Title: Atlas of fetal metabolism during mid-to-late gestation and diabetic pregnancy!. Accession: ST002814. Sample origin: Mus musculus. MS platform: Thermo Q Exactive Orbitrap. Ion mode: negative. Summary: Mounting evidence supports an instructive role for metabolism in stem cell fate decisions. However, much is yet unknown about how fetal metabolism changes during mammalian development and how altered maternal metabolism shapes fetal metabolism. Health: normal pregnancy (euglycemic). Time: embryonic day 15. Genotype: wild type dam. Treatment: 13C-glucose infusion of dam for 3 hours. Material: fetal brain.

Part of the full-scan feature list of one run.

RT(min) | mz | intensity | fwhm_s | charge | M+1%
2.89 | 290.0281 | 3.4e4 | 77 | - | -
2.89 | 215.0458 | 2.7e4 | 112 | - | -
2.89 | 232.9235 | 2.2e4 | 74 | - | -
2.89 | 320.8937 | 2.0e4 | 74 | - | -
2.89 | 169.0161 | 1.7e4 | 22 | - | -
2.89 | 210.0428 | 1.4e4 | 26 | - | -
2.89 | 174.9531 | 1.3e4 | 52 | - | -
2.95 | 162.0214 | 8.6e4 | 36 | - | -
2.95 | 133.9901 | 7.6e4 | 29 | - | -
2.95 | 182.8952 | 7.1e4 | 10 | - | -
2.95 | 122.9659 | 6.9e4 | 138 | - | -
2.95 | 243.1338 | 4.8e4 | 83 | - | -
2.95 | 192.0319 | 3.6e4 | 45 | - | -
2.95 | 215.1024 | 3.1e4 | 52 | - | -
2.95 | 230.1383 | 2.4e4 | 42 | - | -
2.95 | 119.0698 | 2.2e4 | 29 | - | -
2.95 | 277.1182 | 1.7e4 | 58 | - | -
2.95 | 297.9159 | 1.3e4 | 61 | - | -
2.95 | 236.0034 | 1.3e4 | 45 | - | -
2.95 | 158.1169 | 1.3e4 | 36 | - | -
3.00 | 217.0024 | 1.8e5 | 42 | 1 | 6
3.00 | 183.0284 | 9.3e4 | 55 | - | -
3.00 | 158.0443 | 4.9e4 | 52 | - | -
3.00 | 197.9618 | 3.8e4 | 26 | - | -
3.00 | 140.9765 | 3.4e4 | 74 | - | -
3.00 | 185.0266 | 3.0e4 | 68 | - | -
3.00 | 160.0962 | 2.6e4 | 55 | - | -
3.00 | 397.1710 | 2.4e4 | 29 | - | -
3.00 | 152.0448 | 2.3e4 | 39 | - | -
3.00 | 166.1096 | 2.2e4 | 251 | - | -
3.00 | 164.9844 | 1.8e4 | 19 | - | -
3.00 | 136.9975 | 1.6e4 | 16 | - | -
3.00 | 199.9588 | 1.5e4 | 13 | - | -
3.00 | 168.9980 | 1.4e4 | 23 | - | -
3.00 | 134.9714 | 1.3e4 | 74 | - | -
3.06 | 227.0659 | 1.6e5 | 29 | 1 | 14
3.06 | 290.0618 | 5.4e4 | 29 | - | -
3.06 | 255.0876 | 3.8e4 | 48 | - | -
3.06 | 252.0863 | 3.7e4 | 45 | - | -
3.06 | 263.0429 | 2.6e4 | 26 | - | -
3.06 | 310.1144 | 2.4e4 | 39 | - | -
3.06 | 284.0876 | 2.4e4 | 32 | - | -
3.06 | 281.0882 | 2.4e4 | 35 | - | -
3.06 | 222.0758 | 2.1e4 | 52 | - | -
3.06 | 462.0913 | 1.9e4 | 23 | - | -
3.06 | 460.1923 | 1.8e4 | 23 | - | -
3.06 | 249.0483 | 1.4e4 | 23 | - | -
3.06 | 164.0280 | 1.4e4 | 36 | - | -
3.06 | 325.1059 | 1.3e4 | 32 | - | -
3.06 | 438.1532 | 1.2e4 | 13 | - | -
3.11 | 446.1760 | 1.4e5 | 29 | 1 | 25
3.11 | 218.1351 | 6.3e4 | 26 | - | -
3.11 | 149.0452 | 3.1e4 | 39 | - | -
3.11 | 167.0446 | 2.1e4 | 48 | - | -
3.16 | 218.1109 | 4.8e4 | 48 | - | -
3.16 | 186.0390 | 3.9e4 | 35 | - | -
3.16 | 111.0071 | 2.9e4 | 45 | - | -
3.16 | 292.1391 | 2.3e4 | 48 | - | -
3.16 | 166.0799 | 1.8e4 | 45 | - | -
3.16 | 294.1453 | 1.4e4 | 29 | - | -
3.22 | 163.0699 | 1.1e5 | 42 | 1 | 17
3.22 | 241.0876 | 2.8e4 | 45 | - | -
3.22 | 197.9564 | 2.1e4 | 83 | - | -
3.22 | 186.1486 | 2.0e4 | 48 | - | -
3.22 | 218.0621 | 1.6e4 | 39 | - | -
3.22 | 262.1437 | 1.4e4 | 74 | - | -
3.22 | 438.1094 | 1.2e4 | 16 | - | -
3.27 | 281.0978 | 2.2e5 | 39 | 1 | 10
3.27 | 218.1380 | 8.5e4 | 48 | - | -
3.27 | 163.0166 | 7.7e4 | 29 | - | -
3.27 | 218.0910 | 6.8e4 | 55 | - | -
3.27 | 146.0805 | 5.1e4 | 48 | - | -
3.27 | 261.0426 | 5.1e4 | 45 | - | -
3.27 | 218.0934 | 5.1e4 | 48 | - | -
3.27 | 445.1978 | 3.8e4 | 32 | 1 | 21
3.27 | 436.1124 | 3.7e4 | 32 | - | -
3.27 | 179.0335 | 3.0e4 | 39 | - | -
3.27 | 208.0272 | 2.9e4 | 32 | - | -
3.27 | 218.0569 | 2.1e4 | 48 | - | -
3.27 | 136.9897 | 1.8e4 | 61 | - | -
3.27 | 256.0763 | 1.6e4 | 29 | - | -
3.27 | 704.3902 | 1.4e4 | 26 | - | -
3.27 | 481.1755 | 1.4e4 | 16 | - | -
3.27 | 237.0536 | 1.2e4 | 22 | - | -
3.33 | 392.0669 | 1.8e5 | 39 | 1 | 15
3.33 | 400.0524 | 9.6e4 | 42 | 1 | 18
3.33 | 429.1891 | 9.2e4 | 48 | 1 | 19
3.33 | 218.0665 | 8.2e4 | 55 | - | -
3.33 | 262.0660 | 7.0e4 | 42 | - | -
3.33 | 218.0153 | 5.4e4 | 39 | - | -
3.33 | 459.1939 | 4.4e4 | 35 | - | -
3.33 | 132.0108 | 4.4e4 | 39 | - | -
3.33 | 254.0790 | 4.3e4 | 39 | - | -
3.33 | 456.2332 | 4.0e4 | 39 | - | -
3.33 | 256.0581 | 3.1e4 | 48 | - | -
3.33 | 182.0446 | 2.9e4 | 32 | - | -
3.33 | 218.0879 | 2.5e4 | 51 | - | -
3.33 | 184.8917 | 2.5e4 | 22 | - | -
3.33 | 346.0478 | 1.8e4 | 32 | - | -
3.33 | 136.0058 | 1.5e4 | 22 | - | -
3.33 | 275.9339 | 1.5e4 | 71 | - | -
3.38 | 212.0008 | 1.5e5 | 19 | - | -
3.38 | 451.1712 | 4.1e4 | 45 | - | -
3.38 | 259.0131 | 3.8e4 | 48 | - | -
3.38 | 309.1112 | 3.5e4 | 48 | - | -
3.38 | 219.0997 | 3.0e4 | 48 | - | -
3.38 | 86.0231 | 1.7e4 | 106 | - | -
3.38 | 151.0110 | 1.7e4 | 16 | - | -
3.38 | 422.0345 | 1.6e4 | 42 | - | -
3.38 | 392.1179 | 1.5e4 | 26 | - | -
3.38 | 344.0573 | 1.4e4 | 19 | - | -
3.43 | 322.0755 | 1.3e5 | 45 | 1 | 12
3.43 | 215.0660 | 4.8e4 | 48 | - | -
3.43 | 218.0700 | 4.3e4 | 29 | - | -
3.43 | 321.0791 | 3.3e4 | 42 | - | -
3.43 | 257.0765 | 3.0e4 | 39 | - | -
3.43 | 363.1393 | 2.6e4 | 19 | - | -
3.43 | 266.0883 | 2.4e4 | 38 | - | -
3.43 | 112.0387 | 1.8e4 | 90 | - | -
3.43 | 171.0760 | 1.7e4 | 118 | - | -
3.49 | 144.0285 | 1.1e5 | 38 | 1 | 13
3.49 | 88.0388 | 8.2e4 | 51 | - | -
3.49 | 218.1875 | 6.3e4 | 45 | - | -
3.49 | 218.1131 | 6.2e4 | 48 | - | -
3.49 | 180.0399 | 6.1e4 | 38 | - | -
3.49 | 409.1811 | 3.3e4 | 35 | - | -
3.49 | 399.0561 | 2.6e4 | 35 | - | -
3.49 | 221.0287 | 2.0e4 | 32 | - | -
3.49 | 99.0067 | 1.9e4 | 22 | - | -
3.49 | 412.1909 | 1.5e4 | 19 | - | -
3.54 | 103.9973 | 9.7e4 | 442 | - | -
3.54 | 73.0279 | 9.3e4 | 84 | - | -
3.54 | 180.0321 | 6.8e4 | 48 | - | -
3.54 | 244.0986 | 2.0e4 | 48 | - | -
3.54 | 207.0862 | 1.8e4 | 32 | - | -
3.54 | 344.1447 | 1.7e4 | 55 | - | -
3.54 | 182.9413 | 1.4e4 | 68 | - | -
3.54 | 94.9821 | 1.4e4 | 32 | - | -
3.54 | 71.0483 | 1.3e4 | 35 | - | -
3.59 | 408.1129 | 1.4e5 | 26 | 1 | 20
3.59 | 133.0593 | 3.5e4 | 38 | - | -
3.59 | 430.0946 | 2.4e4 | 22 | - | -
3.59 | 178.9923 | 1.2e4 | 22 | - | -
3.64 | 164.0008 | 1.9e5 | 32 | - | -
3.64 | 243.0797 | 5.8e4 | 51 | - | -
3.64 | 210.9846 | 5.8e4 | 42 | - | -
3.64 | 400.0898 | 4.8e4 | 42 | - | -
3.64 | 181.0255 | 4.8e4 | 48 | - | -
3.64 | 276.9304 | 4.6e4 | 157 | - | -
3.64 | 110.9741 | 3.8e4 | 22 | - | -
3.64 | 370.9535 | 3.1e4 | 29 | - | -
3.64 | 407.1092 | 2.3e4 | 16 | - | -
3.64 | 416.0987 | 2.0e4 | 16 | - | -
3.64 | 328.1058 | 1.9e4 | 22 | - | -
3.64 | 250.9771 | 1.6e4 | 22 | - | -
3.64 | 174.0544 | 1.5e4 | 19 | - | -
3.64 | 138.9996 | 1.3e4 | 22 | - | -
3.70 | 187.9984 | 1.0e5 | 29 | - | -
3.70 | 79.9554 | 8.9e4 | 61 | - | -
3.70 | 198.9528 | 8.2e4 | 169 | - | -
3.70 | 377.1041 | 6.6e4 | 35 | - | -
3.70 | 258.9198 | 5.6e4 | 156 | - | -
3.70 | 183.0297 | 5.4e4 | 16 | - | -
3.70 | 166.0758 | 4.9e4 | 67 | - | -
3.70 | 167.0158 | 4.6e4 | 38 | - | -
3.70 | 202.0707 | 4.2e4 | 83 | - | -
3.70 | 165.9595 | 4.2e4 | 38 | - | -
3.70 | 256.0926 | 4.0e4 | 38 | - | -
3.70 | 182.9952 | 3.4e4 | 74 | - | -
3.70 | 72.9915 | 2.8e4 | 25 | - | -
3.70 | 489.0999 | 2.5e4 | 19 | - | -
3.70 | 355.0236 | 2.4e4 | 19 | - | -
3.70 | 227.9909 | 2.2e4 | 32 | - | -
3.70 | 218.0813 | 2.2e4 | 35 | - | -
3.70 | 378.0093 | 1.6e4 | 16 | - | -
3.70 | 371.0365 | 1.3e4 | 19 | - | -
3.70 | 148.0059 | 1.3e4 | 22 | - | -
3.75 | 144.0649 | 6.1e4 | 41 | - | -
3.75 | 190.0164 | 5.1e4 | 35 | - | -
3.75 | 170.0190 | 3.4e4 | 29 | - | -
3.75 | 100.0024 | 3.3e4 | 41 | - | -
3.75 | 184.8927 | 2.5e4 | 58 | - | -
3.75 | 386.0382 | 2.1e4 | 13 | - | -
3.75 | 175.0599 | 1.8e4 | 16 | - | -
3.75 | 306.0252 | 1.8e4 | 16 | - | -
3.75 | 443.9549 | 1.5e4 | 13 | - | -
3.75 | 94.9544 | 1.5e4 | 90 | - | -
3.75 | 357.0958 | 1.3e4 | 13 | - | -
3.81 | 193.0806 | 1.8e5 | 45 | - | -
3.81 | 339.9814 | 1.4e5 | 29 | 1 | 13
3.81 | 165.9936 | 6.4e4 | 32 | - | -
3.81 | 105.0451 | 6.2e4 | 32 | - | -
3.81 | 166.0091 | 5.5e4 | 35 | - | -
3.81 | 166.0452 | 3.3e4 | 22 | - | -
3.81 | 147.0646 | 3.2e4 | 51 | - | -
3.81 | 182.9794 | 3.0e4 | 51 | - | -
3.81 | 327.0836 | 2.6e4 | 41 | - | -
3.81 | 103.9186 | 2.4e4 | 121 | - | -
3.81 | 135.0489 | 1.8e4 | 45 | - | -
3.81 | 301.0710 | 1.6e4 | 13 | - | -
3.81 | 208.0600 | 1.4e4 | 16 | - | -
3.81 | 122.0230 | 1.4e4 | 96 | - | -
3.81 | 178.0707 | 1.4e4 | 58 | - | -
3.81 | 225.0865 | 1.3e4 | 74 | - | -
3.81 | 261.1485 | 1.3e4 | 64 | - | -
3.86 | 166.0394 | 7.7e4 | 38 | - | -
3.86 | 192.0773 | 6.3e4 | 41 | - | -
3.86 | 166.0287 | 4.0e4 | 73 | - | -
3.86 | 165.9963 | 4.0e4 | 16 | - | -
3.86 | 379.1704 | 3.6e4 | 29 | - | -
3.86 | 411.1067 | 3.2e4 | 38 | - | -
3.86 | 166.0070 | 2.1e4 | 32 | - | -
3.86 | 400.1594 | 1.9e4 | 16 | - | -
3.86 | 298.1047 | 1.2e4 | 19 | - | -
3.91 | 89.0000 | 2.0e5 | 13 | - | -
3.91 | 92.0226 | 1.2e5 | 9 | - | -
3.91 | 216.0863 | 8.5e4 | 48 | - | -
3.91 | 142.0493 | 6.9e4 | 102 | - | -
3.91 | 166.0023 | 2.6e4 | 29 | - | -
3.91 | 340.0326 | 2.1e4 | 26 | - | -
3.91 | 410.0403 | 1.8e4 | 74 | - | -
3.91 | 96.9832 | 1.8e4 | 96 | - | -
3.91 | 167.0132 | 1.5e4 | 25 | - | -
3.91 | 163.0597 | 1.3e4 | 51 | - | -
3.96 | 178.0164 | 2.0e5 | 35 | - | -
3.96 | 106.9420 | 6.1e4 | 77 | - | -
3.96 | 183.0412 | 4.7e4 | 42 | - | -
3.96 | 164.0487 | 4.2e4 | 19 | - | -
3.96 | 82.9525 | 3.8e4 | 22 | - | -
3.96 | 199.0372 | 3.7e4 | 29 | - | -
3.96 | 250.0743 | 3.4e4 | 32 | - | -
3.96 | 279.0668 | 3.1e4 | 16 | - | -
3.96 | 163.0384 | 2.9e4 | 25 | - | -
3.96 | 166.0310 | 2.8e4 | 58 | - | -
3.96 | 74.0230 | 2.8e4 | 42 | - | -
3.96 | 316.1192 | 2.7e4 | 16 | - | -
3.96 | 164.0140 | 2.6e4 | 22 | - | -
3.96 | 169.0603 | 2.6e4 | 35 | - | -
3.96 | 80.0102 | 2.0e4 | 254 | - | -
3.96 | 251.0774 | 1.5e4 | 25 | - | -
4.01 | 462.1710 | 1.3e5 | 26 | 1 | 18
4.01 | 90.0161 | 1.1e5 | 32 | - | -
4.01 | 147.0434 | 9.6e4 | 19 | - | -
4.01 | 327.0221 | 8.2e4 | 22 | - | -
4.01 | 338.0354 | 6.7e4 | 29 | - | -
4.01 | 150.0214 | 3.8e4 | 42 | - | -
4.01 | 258.0779 | 2.9e4 | 19 | - | -
4.01 | 235.0810 | 2.6e4 | 48 | - | -
4.01 | 152.0337 | 2.6e4 | 131 | - | -
4.01 | 301.1390 | 2.3e4 | 38 | - | -
4.01 | 94.9688 | 2.0e4 | 106 | - | -
4.01 | 165.0675 | 1.9e4 | 13 | - | -
4.01 | 361.1489 | 1.7e4 | 38 | - | -
4.07 | 341.0779 | 1.1e5 | 26 | 1 | 24
4.07 | 350.1076 | 7.8e4 | 42 | - | -
4.07 | 434.1394 | 7.4e4 | 22 | - | -
4.07 | 92.0403 | 6.0e4 | 26 | - | -
4.07 | 440.0959 | 5.8e4 | 22 | - | -
4.07 | 164.0563 | 5.7e4 | 32 | - | -
4.07 | 93.0370 | 4.5e4 | 26 | - | -
4.07 | 165.9912 | 3.9e4 | 35 | - | -
4.07 | 415.1022 | 2.4e4 | 16 | - | -
4.07 | 260.1281 | 1.9e4 | 160 | - | -
4.07 | 240.1423 | 1.9e4 | 125 | - | -
4.07 | 72.9681 | 1.8e4 | 116 | - | -
4.12 | 90.0351 | 2.0e5 | 26 | - | -
4.12 | 188.0504 | 1.6e5 | 23 | - | -
4.12 | 224.0212 | 1.2e5 | 39 | - | -
4.12 | 425.1182 | 9.9e4 | 26 | - | -
4.12 | 270.9744 | 9.6e4 | 29 | - | -
4.12 | 296.0986 | 8.1e4 | 38 | - | -
4.12 | 115.0189 | 7.6e4 | 32 | - | -
4.12 | 192.0640 | 7.4e4 | 19 | - | -
4.12 | 93.0337 | 6.8e4 | 29 | - | -
4.12 | 333.0923 | 5.8e4 | 26 | - | -
4.12 | 305.0352 | 5.7e4 | 26 | - | -
4.12 | 111.0311 | 5.4e4 | 26 | - | -
4.12 | 328.0440 | 5.3e4 | 35 | - | -
4.12 | 425.0114 | 5.1e4 | 36 | - | -
4.12 | 286.0667 | 4.0e4 | 29 | - | -
4.12 | 201.0561 | 3.9e4 | 29 | - | -
4.12 | 96.0075 | 3.8e4 | 317 | - | -
4.12 | 192.9965 | 3.8e4 | 33 | - | -
4.12 | 344.0880 | 3.2e4 | 23 | - | -
4.12 | 99.0067 | 3.2e4 | 58 | - | -
4.12 | 211.0071 | 3.2e4 | 29 | - | -
4.12 | 394.0905 | 3.1e4 | 29 | - | -
4.12 | 329.0192 | 2.6e4 | 19 | - | -
4.12 | 167.0523 | 2.1e4 | 155 | - | -
4.12 | 330.1290 | 2.1e4 | 35 | - | -
4.12 | 334.0254 | 2.1e4 | 25 | - | -
4.12 | 215.1274 | 1.8e4 | 54 | - | -
4.12 | 114.0285 | 1.7e4 | 20 | - | -
4.18 | 90.0358 | 2.2e5 | 23 | - | -
4.18 | 404.1291 | 2.0e5 | 29 | 1 | 22
4.18 | 89.0298 | 1.8e5 | 32 | - | -
4.18 | 265.0430 | 1.6e5 | 29 | 1 | 14
4.18 | 90.0035 | 1.6e5 | 29 | - | -
4.18 | 182.8972 | 8.3e4 | 55 | - | -
4.18 | 487.1294 | 7.5e4 | 23 | 1 | 28
4.18 | 233.0824 | 5.6e4 | 23 | - | -
4.18 | 291.9948 | 5.3e4 | 26 | - | -
4.18 | 437.0655 | 4.8e4 | 23 | - | -
4.18 | 223.0177 | 3.7e4 | 29 | - | -
4.18 | 118.0290 | 3.2e4 | 19 | - | -
4.18 | 164.0337 | 2.8e4 | 35 | - | -
4.18 | 269.9779 | 2.8e4 | 29 | - | -
4.18 | 112.0154 | 2.5e4 | 26 | - | -
4.18 | 415.0646 | 2.3e4 | 29 | - | -
4.18 | 336.1024 | 2.2e4 | 16 | - | -
4.18 | 365.0447 | 2.0e4 | 23 | - | -
4.23 | 288.9848 | 1.7e5 | 29 | - | -
4.23 | 90.0176 | 1.7e5 | 32 | - | -
4.23 | 217.0339 | 1.4e5 | 29 | - | -
4.23 | 89.0150 | 1.4e5 | 45 | - | -
4.23 | 90.0493 | 1.2e5 | 20 | - | -
4.23 | 223.0379 | 1.2e5 | 29 | - | -
4.23 | 454.1479 | 1.0e5 | 29 | - | -
4.23 | 91.0531 | 8.5e4 | 26 | - | -
4.23 | 239.0388 | 5.0e4 | 23 | - | -
4.23 | 133.0297 | 4.2e4 | 33 | - | -
4.23 | 191.0608 | 4.0e4 | 19 | - | -
4.23 | 111.0501 | 3.2e4 | 20 | - | -
4.23 | 340.0820 | 3.2e4 | 23 | - | -
4.23 | 273.9844 | 2.9e4 | 23 | - | -
4.23 | 410.1448 | 2.6e4 | 19 | - | -
4.28 | 435.0877 | 1.0e5 | 36 | - | -
4.28 | 481.1916 | 6.5e4 | 26 | - | -
4.28 | 174.0757 | 5.2e4 | 45 | - | -
4.28 | 111.0055 | 4.3e4 | 33 | - | -
4.28 | 327.0431 | 4.0e4 | 32 | - | -
4.28 | 219.0408 | 3.1e4 | 29 | - | -
4.28 | 154.9456 | 2.5e4 | 76 | - | -
4.28 | 278.0691 | 2.2e4 | 42 | - | -
4.34 | 89.0349 | 1.6e5 | 29 | - | -
4.34 | 92.0359 | 1.6e5 | 23 | - | -
4.34 | 279.0377 | 1.3e5 | 33 | 1 | 17
4.34 | 379.0990 | 1.1e5 | 20 | - | -
4.34 | 413.1660 | 9.8e4 | 36 | 1 | 18
4.34 | 90.0292 | 9.5e4 | 29 | - | -
4.34 | 92.0372 | 6.4e4 | 36 | - | -
4.34 | 339.0488 | 5.3e4 | 17 | - | -
4.34 | 174.0392 | 5.2e4 | 38 | - | -
4.34 | 287.9885 | 4.7e4 | 32 | - | -
4.34 | 94.0484 | 4.0e4 | 23 | - | -
4.34 | 197.0042 | 3.0e4 | 23 | - | -
4.34 | 336.8970 | 2.9e4 | 147 | - | -
4.34 | 110.0343 | 2.8e4 | 58 | - | -
4.34 | 323.0635 | 2.5e4 | 16 | - | -
4.34 | 78.9939 | 2.5e4 | 23 | - | -
4.34 | 205.1585 | 2.4e4 | 142 | - | -
4.34 | 324.0732 | 2.2e4 | 26 | - | -
4.34 | 165.9960 | 2.1e4 | 91 | - | -
4.34 | 243.0861 | 1.7e4 | 117 | - | -
4.39 | 374.1551 | 1.5e5 | 16 | 1 | 18
4.39 | 92.0440 | 1.5e5 | 17 | - | -
4.39 | 157.0115 | 1.1e5 | 29 | - | -
4.39 | 226.0820 | 8.9e4 | 29 | - | -
4.39 | 346.1174 | 5.8e4 | 26 | - | -
4.39 | 222.0143 | 4.7e4 | 33 | - | -
4.39 | 451.1447 | 4.1e4 | 16 | - | -
4.39 | 217.0510 | 4.0e4 | 20 | - | -
4.39 | 145.0125 | 3.9e4 | 42 | - | -
4.39 | 151.9506 | 3.8e4 | 19 | - | -
4.39 | 342.0120 | 3.4e4 | 22 | - | -
4.39 | 152.9990 | 3.2e4 | 19 | - | -
4.39 | 184.0711 | 3.2e4 | 35 | - | -
4.39 | 304.0511 | 2.7e4 | 22 | - | -
4.39 | 142.0856 | 2.6e4 | 35 | - | -
4.39 | 343.0618 | 2.4e4 | 41 | - | -
4.39 | 393.0704 | 1.8e4 | 19 | - | -
4.39 | 157.0602 | 1.6e4 | 50 | - | -
4.39 | 151.0384 | 1.4e4 | 13 | - | -
4.44 | 130.0403 | 2.2e5 | 13 | - | -
4.44 | 221.0108 | 1.3e5 | 32 | - | -
4.44 | 325.9660 | 6.4e4 | 26 | - | -
4.44 | 169.0160 | 6.1e4 | 38 | - | -
4.44 | 398.0870 | 4.2e4 | 16 | - | -
4.44 | 196.0714 | 3.5e4 | 32 | - | -
4.44 | 131.0827 | 3.0e4 | 35 | - | -
4.44 | 363.0887 | 2.5e4 | 25 | - | -
4.44 | 166.0600 | 2.3e4 | 90 | - | -
4.44 | 220.1455 | 2.0e4 | 270 | - | -
4.44 | 136.0266 | 1.9e4 | 25 | - | -
4.44 | 232.9233 | 1.8e4 | 57 | - | -
4.44 | 305.1353 | 1.8e4 | 25 | - | -
4.44 | 218.0657 | 1.7e4 | 29 | - | -
4.44 | 159.0758 | 1.5e4 | 22 | - | -
4.51 | 220.0916 | 1.8e5 | 32 | 1 | 22
4.51 | 219.0883 | 1.2e5 | 35 | - | -
4.51 | 207.0760 | 1.2e5 | 25 | - | -
4.51 | 182.9342 | 1.1e5 | 64 | - | -
4.51 | 322.1128 | 9.2e4 | 32 | - | -
4.51 | 130.0687 | 8.8e4 | 16 | - | -
4.51 | 130.0908 | 5.9e4 | 38 | - | -
4.51 | 309.0667 | 4.4e4 | 19 | - | -
4.51 | 173.9826 | 3.7e4 | 29 | - | -
4.51 | 152.0498 | 3.6e4 | 32 | - | -
4.51 | 264.0728 | 3.3e4 | 22 | - | -
4.51 | 231.0974 | 3.1e4 | 35 | - | -
